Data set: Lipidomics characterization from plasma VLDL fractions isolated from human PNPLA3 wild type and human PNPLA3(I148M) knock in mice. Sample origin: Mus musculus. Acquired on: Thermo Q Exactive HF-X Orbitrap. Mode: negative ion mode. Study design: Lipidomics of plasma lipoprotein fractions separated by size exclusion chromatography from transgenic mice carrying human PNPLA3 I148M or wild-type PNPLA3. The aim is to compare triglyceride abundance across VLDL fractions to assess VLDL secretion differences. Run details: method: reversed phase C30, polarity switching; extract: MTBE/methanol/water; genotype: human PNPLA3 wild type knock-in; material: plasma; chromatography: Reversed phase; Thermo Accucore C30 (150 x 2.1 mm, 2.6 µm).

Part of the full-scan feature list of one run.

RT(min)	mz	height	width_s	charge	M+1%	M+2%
12.07	616.8704	7.6e4	10	-	-	-
12.07	843.5939	5.9e4	8	-	-	-
12.07	212.9648	5.5e4	7	-	-	-
12.10	747.6126	1.8e5	31	-	-	-
12.10	747.5696	1.6e5	6	-	-	-
12.10	249.0143	9.9e4	15	-	-	-
12.10	249.1154	8.2e4	5	-	-	-
12.10	699.6186	7.2e4	10	-	-	-
12.13	552.9429	9.0e4	14	-	-	-
12.13	582.9090	6.4e4	33	-	-	-
12.16	424.9339	1.1e5	11	-	-	-
12.16	247.7946	7.8e4	20	-	-	-
12.16	311.1692	7.4e4	34	-	-	-
12.16	481.4636	6.6e4	27	-	-	-
12.18	249.0014	2.1e5	4	-	-	-
12.18	472.9110	2.1e5	11	-	-	-
12.18	812.6292	1.3e5	21	-	-	-
12.18	483.4430	9.0e4	28	-	-	-
12.18	436.9523	8.5e4	11	-	-	-
12.18	362.9415	8.3e4	32	-	-	-
12.18	528.9378	7.4e4	11	-	-	-
12.19	446.9065	1.6e5	64	-	-	-
12.19	452.9234	1.5e5	20	-	-	-
12.19	353.9549	1.1e5	5	-	-	-
12.19	249.2140	1.1e5	37	-	-	-
12.19	727.6015	1.0e5	17	-	-	-
12.19	544.8273	7.9e4	9	-	-	-
12.19	256.9554	7.5e4	14	-	-	-
12.19	502.8817	7.2e4	12	-	-	-
12.19	498.9709	5.7e4	10	-	-	-
12.21	460.8923	2.1e5	11	-	-	-
12.21	474.9332	1.3e5	10	-	-	-
12.21	454.9009	1.2e5	11	-	-	-
12.21	600.8545	1.1e5	11	-	-	-
12.21	434.9809	1.0e5	12	-	-	-
12.21	342.0534	1.0e5	16	-	-	-
12.21	468.9161	9.8e4	9	-	-	-
12.21	501.9105	8.0e4	6	-	-	-
12.22	249.9639	2.0e5	9	-	-	-
12.22	590.8329	1.9e5	11	-	-	-
12.22	566.8929	1.9e5	11	-	-	-
12.22	507.9007	1.3e5	11	-	-	-
12.22	358.0859	9.7e4	21	-	-	-
12.22	510.8905	8.2e4	8	-	-	-
12.22	300.0817	6.5e4	6	-	-	-
12.22	271.0158	5.1e4	3	-	-	-
12.24	542.8302	1.5e5	11	-	-	-
12.24	526.8168	1.5e5	12	-	-	-
12.24	528.8142	1.2e5	11	-	-	-
12.24	488.9491	9.6e4	11	-	-	-
12.24	383.3535	6.6e4	6	-	-	-
12.25	506.8720	2.0e5	12	-	-	-
12.25	517.9224	2.0e5	11	-	-	-
12.25	574.8194	1.8e5	11	-	-	-
12.25	248.7296	1.5e5	28	-	-	-
12.25	422.9366	1.3e5	11	-	-	-
12.25	534.9303	1.2e5	14	-	-	-
12.25	474.9075	1.2e5	11	-	-	-
12.25	622.7964	1.1e5	10	-	-	-
12.25	538.8377	1.0e5	11	-	-	-
12.25	496.9738	8.6e4	9	-	-	-
12.25	225.8969	7.9e4	6	-	-	-
12.25	530.8108	7.4e4	4	-	-	-
12.25	285.9091	5.7e4	17	-	-	-
12.26	486.9523	2.1e5	11	-	-	-
12.26	480.9611	1.9e5	14	-	-	-
12.26	470.9136	1.9e5	11	-	-	-
12.26	212.9790	1.7e5	20	-	-	-
12.26	558.8686	1.5e5	11	-	-	-
12.26	570.8256	1.5e5	11	-	-	-
12.26	540.8336	1.4e5	11	-	-	-
12.26	510.8661	1.1e5	10	-	-	-
12.26	620.7994	9.8e4	10	-	-	-
12.26	407.1692	9.0e4	12	-	-	-
12.26	537.8677	9.0e4	12	-	-	-
12.26	488.8622	9.0e4	9	-	-	-
12.26	236.1056	8.7e4	14	-	-	-
12.28	534.8672	2.1e5	11	-	-	-
12.28	568.8915	1.7e5	15	-	-	-
12.28	918.6155	1.6e5	7	-	-	-
12.28	564.8957	1.5e5	11	-	-	-
12.28	770.9617	1.4e5	16	-	-	-
12.28	208.0725	1.3e5	14	-	-	-
12.28	253.1448	1.2e5	21	-	-	-
12.28	455.4113	1.2e5	28	-	-	-
12.28	496.8506	1.2e5	11	-	-	-
12.28	521.9163	1.1e5	11	-	-	-
12.28	209.1543	1.0e5	30	-	-	-
12.28	483.9615	9.6e4	11	-	-	-
12.28	527.4671	8.9e4	11	-	-	-
12.28	372.1274	8.0e4	37	-	-	-
12.28	344.0910	7.8e4	12	-	-	-
12.28	462.8887	7.4e4	12	-	-	-
12.28	499.4361	7.0e4	12	-	-	-
12.29	504.8757	1.9e5	12	-	-	-
12.29	508.8696	1.6e5	13	-	-	-
12.29	248.9374	1.6e5	5	-	-	-
12.29	532.9318	1.5e5	11	-	-	-
12.29	722.6178	1.4e5	9	1	52	-
12.29	267.0681	1.3e5	20	-	-	-
12.29	503.9071	1.3e5	14	-	-	-
12.29	225.0051	1.3e5	14	-	-	-
12.29	602.8529	1.3e5	14	-	-	-
12.29	555.8774	1.2e5	11	-	-	-
12.29	524.8202	1.2e5	11	-	-	-
12.29	701.5857	1.0e5	14	-	-	-
12.29	397.3691	1.0e5	15	-	-	-
12.29	317.0968	1.0e5	33	-	-	-
12.29	485.9588	1.0e5	11	-	-	-
12.29	467.4477	1.0e5	16	-	-	-
12.29	544.8526	9.9e4	11	-	-	-
12.29	576.8159	9.6e4	10	-	-	-
12.29	411.3851	9.5e4	45	-	-	-
12.29	690.9560	8.8e4	27	-	-	-
12.29	457.1672	8.8e4	6	-	-	-
12.29	427.1562	7.7e4	7	-	-	-
12.31	530.9349	1.6e5	11	-	-	-
12.31	355.0872	1.1e5	15	-	-	-
12.31	844.9495	9.8e4	14	-	-	-
12.31	485.1623	7.5e4	7	-	-	-
12.31	944.5084	7.5e4	7	-	-	-
12.32	507.2077	1.0e5	48	-	-	-
12.32	455.1519	9.4e4	38	-	-	-
12.32	598.8572	6.4e4	11	-	-	-
12.34	778.6390	1.5e5	9	-	-	-
12.34	688.9582	1.3e5	16	-	-	-
12.34	540.9243	1.2e5	10	-	-	-
12.34	299.9192	1.1e5	17	-	-	-
12.34	287.0697	1.1e5	13	-	-	-
12.34	248.9282	1.1e5	8	-	-	-
12.34	243.0605	1.0e5	17	-	-	-
12.34	582.9092	1.0e5	26	-	-	-
12.34	242.1766	1.0e5	10	-	-	-
12.34	726.6445	9.9e4	52	-	-	-
12.34	331.1129	9.4e4	6	-	-	-
12.34	235.9192	8.0e4	6	-	-	-
12.35	357.0645	1.7e5	18	-	-	-
12.35	249.9638	1.4e5	4	-	-	-
12.35	249.0143	1.3e5	5	-	-	-
12.35	799.6108	1.2e5	8	-	-	-
12.35	413.0905	1.2e5	14	-	-	-
12.35	624.8593	1.0e5	19	-	-	-
12.35	876.5232	9.5e4	8	-	-	-
12.35	414.1251	8.1e4	11	-	-	-
12.35	290.1195	7.2e4	8	-	-	-
12.35	793.6303	7.1e4	20	-	-	-
12.37	536.9294	1.6e5	11	-	-	-
12.37	654.8262	1.4e5	16	-	-	-
12.37	550.9455	1.3e5	10	-	-	-
12.37	552.9431	1.2e5	19	-	-	-
12.37	443.1515	1.2e5	24	-	-	-
12.37	610.8429	8.2e4	14	-	-	-
12.38	369.1032	1.1e5	35	-	-	-
12.38	245.9890	8.1e4	10	-	-	-
12.38	590.8979	7.0e4	24	-	-	-
12.41	249.9637	1.1e5	5	-	-	-
12.41	642.8073	9.7e4	27	-	-	-
12.41	756.9459	8.6e4	36	-	-	-
12.44	762.5100	1.0e5	5	-	-	-
12.44	838.9485	9.5e4	49	-	-	-
12.44	250.1602	9.0e4	43	-	-	-
12.44	325.1847	7.9e4	5	-	-	-
12.44	376.0678	7.5e4	12	-	-	-
12.46	249.0088	1.8e5	16	-	-	-
12.47	353.9549	6.4e4	12	-	-	-
12.50	357.1161	8.9e4	14	-	-	-
12.53	225.8970	1.5e5	5	-	-	-
12.53	250.9806	1.4e5	13	-	-	-
12.53	362.8759	1.3e5	27	-	-	-
12.53	339.9045	1.3e5	48	-	-	-
12.53	299.9192	1.1e5	5	-	-	-
12.53	232.9320	1.0e5	13	-	-	-
12.53	303.9141	8.9e4	21	-	-	-
12.55	249.9638	1.0e5	5	-	-	-
12.55	508.8938	5.8e4	8	-	-	-
12.58	236.1059	7.0e4	11	-	-	-
12.58	300.0813	6.9e4	7	-	-	-
12.58	349.8744	5.9e4	11	-	-	-
12.61	249.9638	1.1e5	5	-	-	-
12.61	287.0986	1.0e5	35	-	-	-
12.61	384.9484	7.5e4	41	-	-	-
12.62	290.1194	7.3e4	13	-	-	-
12.62	500.9067	6.6e4	6	-	-	-
12.64	652.8293	1.1e5	32	-	-	-
12.64	853.5797	8.6e4	12	-	-	-
12.64	202.9180	6.5e4	26	-	-	-
12.64	638.8131	5.6e4	15	-	-	-
12.65	852.5766	9.4e4	14	-	-	-
12.65	582.8816	8.7e4	6	-	-	-
12.67	248.9364	1.2e5	6	-	-	-
12.67	514.8940	8.8e4	24	-	-	-
12.67	483.4433	7.9e4	4	-	-	-
12.68	230.0415	9.3e4	125	-	-	-
12.68	466.9444	6.1e4	7	-	-	-
12.70	299.9191	1.4e5	6	-	-	-
12.70	236.9298	1.2e5	33	-	-	-
12.70	259.9359	7.9e4	10	-	-	-
12.70	552.9428	7.7e4	8	-	-	-
12.70	301.5254	5.4e4	11	-	-	-
12.71	658.8199	7.0e4	5	-	-	-
12.71	315.0819	6.3e4	10	-	-	-
12.71	534.9318	6.3e4	12	-	-	-
12.73	616.8700	8.2e4	27	-	-	-
12.73	235.9192	7.2e4	16	-	-	-
12.73	770.9624	6.1e4	4	-	-	-
12.74	325.1845	8.6e4	23	-	-	-
12.74	701.5849	6.7e4	13	-	-	-
12.74	212.9648	5.4e4	6	-	-	-
12.75	225.0022	1.3e5	29	-	-	-
12.75	249.1166	1.0e5	26	-	-	-
12.75	317.0966	8.6e4	11	-	-	-
12.75	458.8949	6.3e4	10	-	-	-
12.75	710.6512	6.2e4	5	-	-	-
12.75	219.0984	5.5e4	9	-	-	-
12.77	649.5535	1.1e5	31	-	-	-
12.77	719.5877	9.6e4	32	-	-	-
12.77	870.5494	6.8e4	4	-	-	-
12.77	602.8555	5.4e4	6	-	-	-
12.78	576.8825	5.4e4	7	-	-	-
12.83	225.0047	1.3e5	19	-	-	-
12.83	353.9550	8.4e4	18	-	-	-
12.83	500.9068	8.3e4	10	-	-	-
12.83	362.9417	7.5e4	16	-	-	-
12.83	414.1252	6.0e4	11	-	-	-
12.84	280.0900	9.6e4	31	-	-	-
12.84	357.0643	9.4e4	16	-	-	-
12.86	828.5775	1.5e5	13	1	44	-
12.86	304.9144	8.0e4	29	-	-	-
12.89	242.1765	1.0e5	81	-	-	-
12.89	262.9896	9.8e4	73	-	-	-
12.89	355.0873	8.0e4	14	-	-	-
12.89	202.9181	7.3e4	6	-	-	-
12.90	278.1110	7.5e4	11	-	-	-
12.90	300.0817	6.2e4	16	-	-	-
12.90	203.0599	5.3e4	7	-	-	-
12.93	250.1604	8.2e4	34	-	-	-
12.96	311.1694	6.3e4	9	-	-	-
12.96	642.8070	5.6e4	8	-	-	-
12.97	346.9974	9.4e4	40	-	-	-
12.99	378.9188	2.0e5	22	-	-	-
12.99	225.0013	1.3e5	16	-	-	-
12.99	514.8937	1.1e5	18	-	-	-
12.99	249.9639	1.0e5	7	-	-	-
12.99	362.9417	8.0e4	7	-	-	-
12.99	393.9433	7.2e4	7	-	-	-
12.99	399.9600	5.9e4	11	-	-	-
13.02	245.9890	9.3e4	13	-	-	-
13.02	288.9366	8.7e4	12	-	-	-
13.02	285.9092	7.0e4	11	-	-	-
13.03	294.9539	1.2e5	38	-	-	-
13.03	325.1845	7.6e4	4	-	-	-
13.03	514.9210	6.5e4	5	-	-	-
13.05	212.9649	6.9e4	12	-	-	-
13.05	668.8421	5.1e4	24	-	-	-
13.08	280.0900	1.1e5	68	-	-	-
13.08	345.9830	9.2e4	9	-	-	-
13.08	301.5264	6.6e4	34	-	-	-
13.09	367.1352	1.4e5	32	-	-	-
13.09	249.9635	1.3e5	10	-	-	-
13.09	499.4364	9.0e4	18	-	-	-
13.09	460.8921	8.3e4	16	-	-	-
13.09	542.8553	7.5e4	19	-	-	-
13.09	327.0928	7.2e4	13	-	-	-
13.09	600.9198	6.1e4	6	-	-	-
13.11	554.8742	1.5e5	16	-	-	-
13.11	362.8761	9.9e4	7	-	-	-
13.11	249.1176	9.1e4	27	-	-	-
13.12	212.9790	2.0e5	19	-	-	-
13.12	538.8613	1.9e5	16	-	-	-
13.12	880.6177	1.5e5	10	-	-	-
13.12	540.8582	1.4e5	14	-	-	-
13.12	427.1565	1.2e5	16	-	-	-
13.12	507.2077	1.2e5	14	-	-	-
13.12	472.9361	1.2e5	18	-	-	-
13.12	457.1673	8.9e4	16	-	-	-
13.12	397.3688	8.2e4	16	-	-	-
13.12	209.1542	7.2e4	23	-	-	-
13.12	357.2273	6.4e4	11	-	-	-
13.13	737.5838	1.9e5	12	1	58	-
13.13	244.1136	1.9e5	16	-	-	-
13.13	536.9295	1.8e5	21	-	-	-
13.13	536.8643	1.7e5	15	-	-	-
13.13	369.1032	1.5e5	18	-	-	-
13.13	355.0875	1.4e5	25	-	-	-
13.13	927.5641	1.2e5	11	-	-	-
13.13	772.9590	1.0e5	17	-	-	-
13.13	344.0910	9.1e4	27	-	-	-
13.13	576.8826	8.3e4	33	-	-	-
13.13	911.5861	7.8e4	5	-	-	-
13.13	218.0780	7.7e4	22	-	-	-
13.13	399.1501	7.7e4	14	-	-	-
13.13	481.4634	7.6e4	13	-	-	-
13.13	995.5510	7.5e4	11	-	-	-
13.13	701.5854	7.4e4	18	-	-	-
13.13	490.8589	6.8e4	15	-	-	-
13.13	294.1795	6.0e4	7	-	-	-
13.13	314.1092	5.7e4	10	-	-	-
13.15	207.9309	1.9e5	8	-	-	-
13.15	466.9450	1.5e5	8	-	-	-
13.15	552.9429	1.4e5	22	-	-	-
13.15	540.9238	1.2e5	18	-	-	-
13.15	290.1196	1.1e5	40	-	-	-
13.15	253.1448	1.0e5	51	-	-	-
13.15	470.9134	8.4e4	9	-	-	-
13.15	232.9319	8.2e4	9	-	-	-
13.15	472.9107	7.5e4	5	-	-	-
13.15	777.6359	7.2e4	8	-	-	-
13.15	522.9109	7.1e4	12	-	-	-
13.15	311.1694	6.2e4	5	-	-	-
13.15	758.9424	6.0e4	6	-	-	-
13.15	202.9177	5.2e4	6	-	-	-
13.16	484.9550	2.0e5	10	-	-	-
13.16	550.8805	1.8e5	13	-	-	-
13.16	482.9579	1.7e5	10	-	-	-
13.16	500.9068	1.3e5	13	-	-	-
13.16	386.1300	1.3e5	22	-	-	-
13.16	458.8951	1.1e5	15	-	-	-
13.16	527.4675	1.1e5	12	-	-	-
13.16	486.9524	1.1e5	7	-	-	-
13.16	505.9040	7.6e4	5	-	-	-
13.18	604.8519	2.0e5	36	-	-	-
13.18	608.8465	1.9e5	38	-	-	-
13.18	814.6004	1.7e5	11	-	-	-
13.18	787.5776	1.6e5	10	-	-	-
13.18	770.9619	1.2e5	18	-	-	-
13.18	690.9555	1.1e5	15	-	-	-
13.18	534.9318	1.1e5	18	-	-	-
13.18	590.8983	1.1e5	58	-	-	-
13.18	556.8714	9.3e4	15	-	-	-
13.18	248.8311	9.2e4	5	-	-	-
13.18	588.8359	9.2e4	20	-	-	-
13.18	1069.5574	9.1e4	11	-	-	-
13.18	508.8937	8.9e4	17	-	-	-
13.18	638.8137	8.7e4	18	-	-	-
13.18	456.8979	8.2e4	17	-	-	-
13.19	1001.5687	1.7e5	13	-	-	-
13.19	248.9380	1.6e5	9	-	-	-
13.19	793.6302	1.4e5	12	1	55	-
13.19	425.4005	1.3e5	26	-	-	-
13.19	317.0970	1.1e5	13	-	-	-
13.19	480.9607	9.8e4	13	-	-	-
13.19	492.8562	9.3e4	14	-	-	-
13.19	610.8429	8.9e4	40	-	-	-
13.19	506.8734	8.9e4	11	-	-	-
13.19	494.8529	7.4e4	12	-	-	-
13.19	231.0484	7.3e4	40	-	-	-
13.19	572.8220	6.8e4	13	-	-	-
13.19	555.4987	6.7e4	6	-	-	-
13.21	538.9266	1.6e5	33	-	-	-
13.21	443.1512	1.5e5	18	-	-	-
13.21	225.0043	1.3e5	23	-	-	-
13.21	656.8232	1.2e5	113	-	-	-
13.21	652.8296	1.1e5	20	-	-	-
13.21	514.9216	1.0e5	17	-	-	-
13.21	582.9088	1.0e5	40	-	-	-
13.21	586.8380	9.9e4	20	-	-	-
13.21	828.5785	9.0e4	11	-	-	-
13.21	315.0819	8.6e4	21	-	-	-
13.21	471.1468	7.1e4	9	-	-	-
13.21	495.4786	6.7e4	4	-	-	-
13.21	548.8833	5.9e4	12	-	-	-
13.22	574.8852	1.9e5	39	-	-	-
13.22	287.0694	1.3e5	18	-	-	-
13.22	413.0909	8.1e4	18	-	-	-
13.22	485.1620	7.0e4	12	-	-	-
13.24	455.1518	1.1e5	16	-	-	-
13.24	342.0535	7.9e4	18	-	-	-
13.24	315.1035	6.6e4	20	-	-	-
13.24	428.1018	5.7e4	8	-	-	-
13.24	294.9540	5.1e4	6	-	-	-
13.25	414.1249	1.1e5	20	-	-	-
13.25	341.1084	6.1e4	9	-	-	-
13.27	299.0979	2.1e5	20	-	-	-
13.27	249.9638	1.8e5	11	-	-	-
13.27	616.8709	9.9e4	27	-	-	-
13.27	300.0816	9.6e4	20	-	-	-
13.27	243.0605	8.5e4	66	-	-	-
13.27	212.9649	6.0e4	16	-	-	-
13.28	331.1130	8.5e4	11	-	-	-
13.31	249.9639	1.2e5	5	-	-	-
13.33	284.9429	6.3e4	12	-	-	-
13.34	301.0766	6.3e4	7	-	-	-
13.36	587.9067	6.3e4	5	-	-	-
13.37	231.1102	7.1e4	18	-	-	-
13.37	632.8832	5.3e4	16	-	-	-
13.39	249.9637	1.5e5	5	-	-	-
13.39	249.0144	8.8e4	5	-	-	-
13.40	331.9732	1.1e5	15	-	-	-
13.40	294.9538	9.5e4	13	-	-	-
13.40	362.9419	9.0e4	10	-	-	-
13.40	237.0758	8.8e4	20	-	-	-
13.40	346.9977	8.1e4	13	-	-	-
13.43	249.1195	9.6e4	11	-	-	-
13.43	219.0984	5.4e4	11	-	-	-
13.45	719.5879	7.1e4	21	-	-	-
13.45	245.9891	6.4e4	9	-	-	-
13.45	481.4637	5.6e4	13	-	-	-
13.46	777.5412	1.1e5	8	-	-	-
13.46	756.9460	8.9e4	7	-	-	-
13.46	376.0681	5.5e4	9	-	-	-
